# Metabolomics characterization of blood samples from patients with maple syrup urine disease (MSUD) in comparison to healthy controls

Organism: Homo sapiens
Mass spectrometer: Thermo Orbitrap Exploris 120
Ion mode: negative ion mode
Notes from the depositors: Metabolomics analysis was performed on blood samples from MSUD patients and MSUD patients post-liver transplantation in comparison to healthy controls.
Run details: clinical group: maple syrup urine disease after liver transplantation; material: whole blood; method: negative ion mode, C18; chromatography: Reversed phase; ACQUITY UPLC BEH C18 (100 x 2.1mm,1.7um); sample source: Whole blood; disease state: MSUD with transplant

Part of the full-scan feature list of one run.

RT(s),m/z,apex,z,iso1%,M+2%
190,850.598,1.5e5,-,-,-
190,933.725,9.1e4,-,-,-
190,807.538,8.3e4,-,-,-
191,562.388,1.4e5,-,-,-
191,769.559,1.3e5,-,-,-
191,771.538,6.3e4,-,-,-
191,820.552,2.8e5,-,-,-
191,899.583,2.7e5,-,-,-
191,90.954,1.5e5,-,-,-
191,792.531,1.5e5,-,-,-
191,742.503,1.7e5,-,-,-
191,914.553,1.2e5,1,48,-
191,255.230,1.1e5,-,-,-
191,89.285,7.9e4,-,-,-
191,488.380,6.0e4,-,-,-
191,728.487,4.2e5,-,-,-
191,899.649,1.2e5,1,67,-
192,888.506,1.1e5,1,51,-
192,684.514,8.3e4,-,-,-
192,819.551,5.2e5,-,-,-
192,796.549,6.2e4,-,-,-
192,825.584,3.1e5,-,-,-
192,707.510,7.7e4,-,-,-
192,775.596,7.1e4,-,-,-
192,768.555,2.5e5,-,-,-
192,729.491,1.9e5,-,-,-
192,855.659,8.6e4,1,54,-
192,122.023,6.8e4,-,-,-
193,898.579,4.8e5,-,-,-
193,736.492,1.4e5,1,52,-
193,672.558,1.2e5,-,-,-
193,819.638,2.8e5,-,-,-
193,801.548,1.4e5,-,-,-
193,223.028,9.5e4,-,-,-
193,82.392,9.2e4,-,-,-
193,68.002,7.2e4,-,-,-
193,130.087,6.5e4,-,-,-
193,781.594,6.4e4,-,-,-
193,688.492,2.1e5,-,-,-
193,582.510,1.4e5,-,-,-
193,417.211,6.9e4,-,-,-
194,824.581,5.2e5,-,-,-
194,803.601,7.8e4,-,-,-
194,236.977,6.1e4,-,-,-
194,82.281,2.4e5,-,-,-
194,313.079,1.2e5,-,-,-
194,810.567,1.0e5,-,-,-
194,351.327,8.2e4,-,-,-
194,239.060,1.9e5,-,-,-
194,790.615,1.6e5,-,-,-
194,762.507,9.6e4,1,54,-
194,846.586,7.0e4,-,-,-
194,121.016,1.2e5,-,-,-
194,171.029,7.2e4,-,-,-
195,712.492,6.3e4,-,-,-
195,127.001,5.5e5,-,-,-
195,715.493,7.0e4,-,-,-
195,802.596,1.5e5,-,-,-
195,884.564,1.3e5,-,-,-
195,854.625,1.1e5,1,79,-
195,255.224,7.5e4,-,-,-
195,143.021,5.8e4,-,-,-
195,255.229,1.1e5,-,-,-
195,900.595,9.4e4,-,-,-
195,623.573,8.6e4,-,-,-
195,680.555,8.6e4,-,-,-
195,211.134,8.1e4,-,-,-
196,203.082,5.0e5,-,-,-
196,784.477,7.4e4,-,-,-
196,801.512,7.3e4,-,-,-
196,406.308,4.9e5,-,-,-
196,760.513,3.8e5,-,-,-
196,79.390,2.1e5,-,-,-
196,507.371,8.6e4,-,-,-
196,239.129,6.2e4,-,-,-
196,280.236,6.1e4,-,-,-
196,651.521,1.1e5,-,-,-
196,157.123,6.5e4,-,-,-
196,479.374,1.6e5,1,36,-
196,743.531,1.1e5,-,-,-
196,381.374,9.8e4,-,-,-
196,199.170,6.2e4,-,-,-
197,736.610,5.1e5,1,48,17
197,156.991,4.7e5,-,-,-
197,761.516,2.0e5,-,-,-
197,743.542,1.5e5,-,-,-
197,679.552,1.5e5,-,-,-
197,892.681,9.5e4,-,-,-
197,722.593,9.0e4,-,-,-
197,79.502,7.6e4,-,-,-
197,142.975,7.5e4,-,-,-
197,116.072,6.1e4,-,-,-
197,843.659,2.8e5,1,52,-
197,255.241,6.3e4,-,-,-
198,723.498,3.3e5,-,-,-
198,739.585,1.7e5,1,56,-
198,571.437,1.2e5,-,-,-
198,185.118,6.1e4,-,-,-
198,770.534,1.1e5,-,-,-
198,235.979,7.3e4,-,-,-
198,852.576,5.9e4,-,-,-
198,723.597,5.9e4,-,-,-
198,828.576,7.1e5,1,55,-
198,708.482,1.5e5,1,37,-
198,925.597,7.6e4,-,-,-
198,93.733,7.1e4,-,-,-
198,775.548,4.0e5,-,-,-
198,83.170,3.8e5,-,-,-
198,93.622,1.7e5,-,-,-
198,187.134,7.1e4,-,-,-
199,854.592,2.9e5,-,-,-
199,377.273,7.6e4,-,-,-
199,171.139,6.0e4,-,-,-
199,724.500,1.6e5,1,28,-
199,804.517,1.5e5,-,-,-
199,293.140,6.5e4,-,-,-
200,716.522,3.5e5,-,-,-
200,855.595,1.4e5,1,34,-
200,852.540,1.0e5,1,73,-
200,820.967,7.1e4,-,-,-
200,701.513,1.8e5,-,-,-
200,830.532,1.3e5,-,-,-
200,461.364,6.5e4,-,-,-
200,226.128,6.2e4,-,-,-
200,759.538,2.5e5,-,-,-
200,808.550,2.0e5,-,-,-
200,83.282,1.7e5,-,-,-
200,780.591,1.2e5,-,-,-
200,820.572,8.8e4,1,64,-
200,283.255,7.9e4,-,-,-
200,521.385,7.1e4,-,-,-
200,818.647,6.0e4,-,-,-
201,924.595,1.0e5,-,-,-
201,805.520,8.7e4,-,-,-
201,84.621,4.4e5,-,-,-
201,887.565,3.0e5,1,58,21
201,147.959,2.2e5,-,-,-
201,774.584,7.3e4,-,-,-
201,815.628,6.2e4,-,-,-
201,173.118,6.1e4,-,-,-
201,702.516,1.1e5,-,-,-
201,737.569,9.0e4,-,-,-
201,808.511,8.2e4,-,-,-
201,892.607,5.5e5,1,56,21
201,758.534,5.2e5,-,-,-
201,80.280,4.6e5,-,-,-
201,90.731,4.1e5,-,-,-
201,832.607,2.2e5,1,58,-
201,818.555,2.0e5,-,-,-
201,80.391,1.8e5,-,-,-
201,551.468,1.8e5,1,42,-
201,891.679,1.3e5,-,-,-
201,845.568,1.2e5,-,-,-
201,785.554,9.2e4,-,-,-
201,157.087,7.4e4,-,-,-
201,87.393,6.9e4,-,-,-
202,788.601,5.0e5,-,-,-
202,756.519,4.5e5,1,52,-
202,761.621,7.6e4,-,-,-
202,713.476,7.5e4,-,-,-
202,831.535,7.3e4,-,-,-
202,204.085,6.8e4,-,-,-
202,821.642,6.7e4,-,-,-
202,734.594,1.6e5,-,-,-
202,809.554,1.2e5,-,-,-
202,859.559,7.9e4,-,-,-
202,796.549,7.1e4,-,-,-
202,395.390,7.0e4,-,-,-
202,642.456,5.9e4,-,-,-
202,120.032,4.3e5,-,-,-
202,785.509,8.5e4,-,-,-
202,760.530,6.3e4,-,-,-
202,783.538,4.7e5,1,34,-
202,142.020,2.5e5,-,-,-
202,705.519,1.7e5,1,47,-
202,854.556,1.3e5,-,-,-
202,795.537,6.6e4,-,-,-
203,852.612,4.9e5,1,56,-
203,731.535,2.1e5,-,-,-
203,773.581,1.7e5,-,-,-
203,583.494,6.0e4,-,-,-
203,577.484,2.7e5,-,-,-
203,833.513,1.1e5,-,-,-
203,84.621,6.4e5,-,-,-
203,817.643,1.2e5,-,-,-
203,794.534,1.1e5,-,-,-
203,577.415,8.6e4,-,-,-
203,83.063,7.4e4,-,-,-
203,735.598,6.6e4,-,-,-
204,752.524,2.8e5,1,61,-
204,84.732,2.5e5,-,-,-
204,653.536,8.2e4,1,53,-
204,505.332,6.7e4,-,-,-
204,687.543,1.7e5,-,-,-
204,716.522,1.6e5,-,-,-
204,884.602,8.7e4,-,-,-
204,728.551,8.2e4,-,-,-
204,778.539,6.7e4,-,-,-
204,878.591,7.7e4,-,-,-
205,754.568,7.3e4,-,-,-
205,849.631,6.2e4,-,-,-
205,764.556,4.7e5,1,49,17
205,810.565,2.1e5,1,67,-
205,738.540,6.3e4,-,-,-
205,860.602,5.7e5,-,-,-
205,761.535,1.1e5,-,-,-
205,839.600,8.6e4,-,-,-
205,764.590,2.8e5,1,16,-
205,934.728,7.7e4,-,-,-
205,881.518,6.9e4,-,-,-
206,804.539,1.7e5,1,51,-
206,861.606,3.2e5,-,-,-
206,259.999,1.8e5,-,-,-
206,255.224,6.9e4,-,-,-
206,701.532,4.8e5,-,-,-
206,846.587,1.2e5,1,52,-
206,649.505,6.1e4,-,-,-
206,889.578,5.9e4,-,-,-
206,753.565,2.1e5,-,-,-
206,607.422,2.0e5,-,-,-
206,737.536,1.6e5,-,-,-
206,752.489,1.2e5,-,-,-
207,862.609,1.1e5,-,-,-
207,702.604,9.8e4,1,64,-
207,177.968,7.1e4,-,-,-
207,726.545,6.3e5,-,-,-
207,71.014,8.9e4,-,-,-
207,903.681,7.7e4,-,-,-
207,675.521,2.9e5,1,49,-
207,608.425,8.4e4,-,-,-
207,761.546,7.4e4,-,-,-
207,676.589,7.3e4,-,-,-
207,196.025,7.0e4,-,-,-
208,752.560,3.7e5,-,-,-
208,794.571,2.9e5,1,66,19
208,802.525,2.6e5,1,53,-
208,838.595,1.2e5,-,-,-
208,688.546,7.7e4,-,-,-
208,777.590,6.9e4,-,-,-
208,858.587,5.0e5,1,50,-
208,791.543,3.3e5,-,-,-
208,678.495,6.5e4,-,-,-
208,727.548,3.2e5,-,-,-
208,137.036,1.4e5,-,-,-
208,661.505,6.6e4,-,-,-
208,90.028,5.9e4,-,-,-
208,844.600,1.6e5,-,-,-
209,790.539,5.7e5,-,-,-
209,287.994,3.9e5,-,-,-
209,913.580,7.4e4,1,62,-
209,683.101,7.2e4,-,-,-
209,761.564,1.5e5,-,-,-
209,425.364,9.8e4,-,-,-
209,283.254,8.9e4,-,-,-
209,868.607,6.3e5,-,-,-
210,827.600,4.3e5,1,30,-
210,825.513,1.5e5,-,-,-
210,497.167,9.0e4,-,-,-
210,435.315,7.9e4,-,-,-
210,885.670,7.5e4,1,54,-
210,345.282,7.0e4,-,-,-
210,456.239,6.4e4,-,-,-
211,824.508,2.5e5,-,-,-
211,730.537,9.8e4,-,-,-
211,693.531,9.7e4,1,57,-
211,114.936,8.8e4,-,-,-
211,859.654,6.0e4,1,69,-
211,674.485,3.3e5,1,25,-
211,720.897,1.7e5,2,64,-
211,786.508,1.1e5,-,-,-
211,667.516,8.8e4,-,-,-
211,834.528,8.3e4,-,-,-
211,804.576,4.0e5,1,55,-
211,223.020,1.1e5,-,-,-
211,844.587,6.8e4,-,-,-
212,800.581,6.9e5,1,52,-
212,831.631,6.0e4,-,-,-
212,786.565,1.4e5,-,-,-
212,702.535,1.3e5,-,-,-
212,822.614,6.9e4,1,62,-
212,806.621,6.0e4,-,-,-
212,673.482,7.6e5,-,-,-
212,793.559,3.6e5,-,-,-
212,869.611,3.5e5,-,-,-
212,716.524,1.8e5,1,46,-
212,844.606,1.4e5,-,-,-
212,728.524,8.1e4,-,-,-
212,856.607,8.0e4,-,-,-
212,763.549,6.6e4,-,-,-
212,821.642,6.3e4,-,-,-
212,883.655,6.2e4,1,67,-
213,255.230,1.4e5,-,-,-
213,830.627,1.0e5,-,-,-
213,561.489,9.7e4,-,-,-
213,857.639,5.9e4,-,-,-
213,156.991,5.4e5,-,-,-
213,365.342,5.2e5,1,34,-
213,337.236,1.4e5,-,-,-
213,181.072,6.4e4,-,-,-
213,792.555,6.9e5,-,-,-
213,706.636,3.0e5,-,-,-
213,778.562,1.5e5,1,41,-
213,762.545,1.3e5,-,-,-
213,724.529,7.7e5,1,49,-
213,830.592,5.4e5,-,-,-
213,804.612,3.7e5,1,55,-
213,710.614,9.1e4,-,-,-
213,787.570,8.9e4,-,-,-
213,273.979,8.3e4,-,-,-
213,790.596,7.4e4,-,-,-
213,886.617,6.2e4,-,-,-
214,596.526,1.6e5,-,-,-
214,796.550,1.0e5,-,-,-
214,806.532,6.1e4,-,-,-
214,742.538,8.1e4,-,-,-
214,768.545,2.9e5,1,16,-
214,85.171,8.9e4,-,-,-
214,797.554,8.3e4,-,-,-
214,341.109,6.7e4,-,-,-
215,831.596,2.8e5,-,-,-
215,391.358,1.4e5,-,-,-
215,692.620,1.3e5,1,49,-
215,339.327,4.1e5,1,26,-
215,699.497,3.2e5,1,49,-
215,709.610,1.8e5,-,-,-
215,707.639,1.4e5,-,-,-
215,736.529,2.7e5,-,-,-
215,883.534,2.4e5,1,53,18
215,848.543,9.9e4,1,52,-
215,704.620,7.4e4,-,-,-
215,838.560,7.7e5,1,49,15
215,698.513,1.4e5,1,50,-
216,857.519,5.5e5,1,53,14
216,174.002,1.7e5,-,-,-
216,864.576,8.6e4,1,54,-
216,171.028,7.4e4,-,-,-
216,860.543,7.3e4,-,-,-
216,143.991,1.3e5,-,-,-
216,599.501,1.1e5,-,-,-
216,389.290,1.1e5,-,-,-
216,361.258,1.0e5,-,-,-
216,151.023,9.2e4,-,-,-
217,161.063,1.5e5,-,-,-
217,132.035,8.7e4,-,-,-
217,204.018,6.6e4,-,-,-
217,115.021,2.3e5,-,-,-
217,165.038,1.7e5,-,-,-
217,176.042,7.3e4,-,-,-
217,114.949,6.6e4,-,-,-
218,133.031,3.7e5,-,-,-
218,177.038,1.3e5,-,-,-
218,205.014,9.7e4,-,-,-
218,116.921,7.9e4,-,-,-
218,158.012,5.8e4,-,-,-
218,161.914,2.4e5,-,-,-
218,164.042,1.0e5,-,-,-
218,123.902,9.9e4,-,-,-
218,118.037,2.2e5,-,-,-
218,247.042,1.8e5,-,-,-
218,246.045,1.8e5,-,-,-
218,151.023,1.4e5,-,-,-
218,107.021,6.9e4,-,-,-
218,159.939,7.5e5,-,-,-
218,119.033,4.2e5,-,-,-
218,191.071,2.8e5,-,-,-
218,103.024,2.8e5,-,-,-
218,173.955,1.2e5,-,-,-
218,179.015,8.3e4,-,-,-
218,121.031,7.8e4,-,-,-
218,87.009,7.6e4,-,-,-
218,150.026,7.4e4,-,-,-
219,232.047,5.5e5,-,-,-
219,306.045,5.0e5,-,-,-
219,174.951,4.8e5,-,-,-
219,260.045,4.2e5,-,-,-
219,276.054,4.2e5,-,-,-
219,216.038,4.2e5,-,-,-
219,305.049,3.6e5,-,-,-
219,161.936,2.9e5,1,12,-
219,177.055,2.8e5,-,-,-
219,307.041,2.8e5,-,-,-
219,275.057,2.7e5,-,-,-
219,194.030,2.3e5,-,-,-
219,277.050,2.3e5,-,-,-
219,195.027,2.2e5,-,-,-
219,201.042,2.2e5,-,-,-
219,190.075,1.7e5,-,-,-
219,176.020,1.5e5,-,-,-
219,177.016,1.5e5,-,-,-
219,200.859,1.4e5,-,-,-
219,304.052,1.3e5,-,-,-
219,205.050,1.3e5,-,-,-
219,216.054,1.3e5,-,-,-
219,244.954,9.9e4,-,-,-
219,259.049,9.1e4,-,-,-
219,320.061,8.7e4,-,-,-
219,156.945,8.5e4,-,-,-
219,178.018,8.3e4,-,-,-
219,319.064,8.2e4,-,-,-
219,230.054,8.1e4,-,-,-
